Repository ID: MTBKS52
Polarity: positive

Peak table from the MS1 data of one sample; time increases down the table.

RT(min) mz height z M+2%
18.69 338.850 1.4e1 - -
18.70 258.884 2.4e1 - -
18.70 111.966 8.1e0 - -
18.70 282.240 4.1e0 - -
18.70 376.835 3.0e0 - -
18.71 163.941 1.7e1 - -
18.71 139.041 5.1e0 - -
18.71 115.946 3.0e0 - -
18.71 101.946 2.0e0 - -
18.72 114.975 1.7e1 - -
18.72 132.971 2.0e0 - -
18.73 100.935 1.1e1 - -
18.74 117.939 3.7e1 - -
18.74 109.968 2.0e0 - -
18.75 105.952 4.1e0 - -
18.76 246.864 2.1e1 - -
18.76 195.929 6.1e0 - -
18.77 128.954 3.8e1 - -
18.77 102.080 4.1e0 - -
18.78 135.952 3.8e1 - -
18.78 145.936 3.6e1 - -
18.80 257.877 5.1e0 - -
18.82 116.966 5.1e0 - -
18.84 459.759 3.0e0 - -
18.86 112.952 5.1e0 - -
18.87 135.948 3.8e1 - -
18.87 133.928 4.4e0 - -
18.87 146.938 1.2e1 - -
18.87 111.980 4.1e0 - -
18.88 107.953 1.4e1 - -
18.89 258.889 1.8e1 - -
18.90 102.097 2.0e0 - -
18.91 186.000 4.1e0 - -
18.91 169.987 2.0e0 - -
18.92 128.953 4.2e1 - -
18.92 163.940 1.6e1 - -
18.93 117.938 3.5e1 - -
18.94 126.944 6.1e0 - -
18.94 106.987 3.0e0 - -
18.95 186.960 2.5e1 - -
18.95 142.965 2.0e1 - -
18.97 262.868 1.8e1 - -
18.98 139.960 1.3e1 - -
18.98 105.955 5.1e0 - -
19.00 130.971 4.2e1 - -
19.00 149.044 1.2e1 - -
19.02 113.969 6.6e1 - -
19.02 118.947 5.1e1 - -
19.02 171.145 6.1e0 - -
19.03 182.970 8.4e0 - -
19.03 139.974 1.4e1 - -
19.03 459.771 4.1e0 - -
19.03 414.740 4.1e0 - -
19.03 101.047 3.0e0 - -
19.03 313.850 3.0e0 - -
19.04 113.965 6.3e1 - -
19.04 150.029 2.0e0 - -
19.07 408.774 1.3e1 - -
19.07 157.037 7.1e0 - -
19.07 111.968 6.1e0 - -
19.08 159.976 1.8e1 - -
19.08 139.040 8.1e0 - -
19.08 116.937 3.0e0 - -
19.10 135.949 3.6e1 - -
19.11 102.095 6.1e0 - -
19.11 142.995 5.5e0 - -
19.11 512.783 5.1e0 - -
19.12 137.059 3.7e0 - -
19.14 163.945 1.9e1 - -
19.14 101.053 5.1e0 - -
19.14 139.968 1.0e1 - -
19.14 137.969 7.1e0 - -
19.15 131.933 8.1e0 - -
19.16 147.060 5.1e0 - -
19.17 249.048 4.1e0 - -
19.19 117.937 4.4e1 - -
19.19 115.971 8.1e0 - -
19.19 184.969 6.1e0 - -
19.19 100.932 9.1e0 - -
19.20 118.944 4.2e1 - -
19.20 114.072 8.4e0 - -
19.22 114.975 1.0e1 - -
19.22 163.098 9.1e0 - -
19.24 182.975 8.1e0 - -
19.25 139.961 1.3e1 - -
19.25 145.938 4.8e1 - -
19.25 143.965 3.5e1 - -
19.25 142.978 1.2e1 - -
19.26 111.029 8.1e0 - -
19.29 128.954 3.6e1 - -
19.29 105.934 4.9e0 - -
19.30 186.968 2.1e1 - -
19.30 264.888 3.0e0 - -
19.30 130.966 3.3e1 - -
19.30 146.946 1.3e1 - -
19.33 113.965 5.1e1 - -
19.33 246.868 9.1e0 - -
19.34 142.968 1.3e1 - -
19.34 146.951 9.1e0 - -
19.34 361.798 3.0e0 - -
19.35 107.953 2.5e1 - -
19.35 142.954 7.1e0 - -
19.36 101.970 6.1e0 - -
19.36 136.959 4.3e0 - -
19.38 114.973 9.1e0 - -
19.39 116.959 2.4e0 - -
19.40 128.958 3.4e1 - -
19.40 100.934 1.0e1 - -
19.41 158.970 5.4e1 - -
19.41 135.951 3.4e1 - -
19.41 233.890 3.0e0 - -
19.41 135.948 3.4e1 - -
19.42 117.938 3.7e1 - -
19.44 145.932 3.8e1 - -
19.46 130.967 2.3e1 - -
19.47 262.836 4.7e0 - -
